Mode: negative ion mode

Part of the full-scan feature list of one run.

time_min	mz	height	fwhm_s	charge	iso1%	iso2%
17.83	146.940	4.0e2	4	-	-	-
17.83	845.550	1.8e2	4	-	-	-
17.83	572.708	1.6e2	3	-	-	-
17.83	582.713	1.6e2	3	-	-	-
17.83	685.632	1.5e2	3	-	-	-
17.83	759.590	1.4e2	5	-	-	-
17.83	838.508	1.1e2	3	-	-	-
17.83	462.794	9.5e1	3	-	-	-
17.83	611.711	2.7e2	4	1	34	-
17.83	420.790	2.4e2	2	-	-	-
17.83	566.716	1.5e2	4	-	-	-
17.83	800.571	1.5e2	3	-	-	-
17.83	508.723	9.8e1	3	-	-	-
17.83	162.937	9.0e1	3	-	-	-
17.83	376.802	9.0e1	4	-	-	-
17.84	102.950	3.1e2	4	-	-	-
17.84	262.863	3.1e2	3	-	-	-
17.84	263.870	2.3e2	3	-	-	-
17.84	307.859	2.1e2	5	-	-	-
17.84	218.873	2.0e2	4	-	-	-
17.84	537.725	1.6e2	4	-	-	-
17.84	217.867	1.5e2	4	-	-	-
17.84	521.727	1.2e2	3	-	-	-
17.84	174.882	1.1e2	3	-	-	-
17.85	570.714	1.7e2	5	-	-	-
17.85	173.874	1.7e2	2	-	-	-
17.85	180.904	1.3e2	4	-	-	-
17.85	453.788	1.1e2	4	-	-	-
17.89	162.841	5.6e2	2	1	12	-
17.89	126.884	1.4e2	4	-	-	-
17.89	128.882	9.3e1	4	-	-	-
17.89	141.871	1.3e2	4	-	-	-
17.89	297.831	9.2e1	6	-	-	-
17.89	207.837	6.8e1	6	-	-	-
17.90	122.898	9.4e1	3	-	-	-
17.92	116.931	8.0e1	5	-	-	-
17.93	172.872	6.6e1	5	-	-	-
17.94	420.792	8.2e1	12	-	-	-
17.94	615.709	9.8e1	8	-	-	-
17.95	146.941	1.8e2	15	-	-	-
17.95	217.865	1.5e2	17	-	-	-
17.95	173.875	1.3e2	16	-	-	-
17.95	218.873	1.1e2	14	-	-	-
17.96	174.882	9.0e1	9	-	-	-
17.97	190.932	2.4e2	14	-	-	-
17.97	102.951	2.3e2	16	-	-	-
17.97	364.804	7.0e1	11	-	-	-
17.98	218.870	1.0e2	3	-	-	-
17.98	671.648	7.6e1	3	-	-	-
17.98	654.661	6.9e1	5	-	-	-
17.99	453.789	1.1e2	14	-	-	-
17.99	541.714	9.8e1	12	-	-	-
17.99	424.790	8.4e1	13	-	-	-
17.99	525.716	7.4e1	8	-	-	-
18.00	263.870	1.7e2	15	-	-	-
18.00	336.861	8.2e1	14	-	-	-
18.01	716.643	9.0e1	9	1	24	53
18.02	541.720	8.0e1	9	-	-	-
18.17	307.863	9.2e1	8	-	-	-
18.21	217.866	6.6e1	12	-	-	-
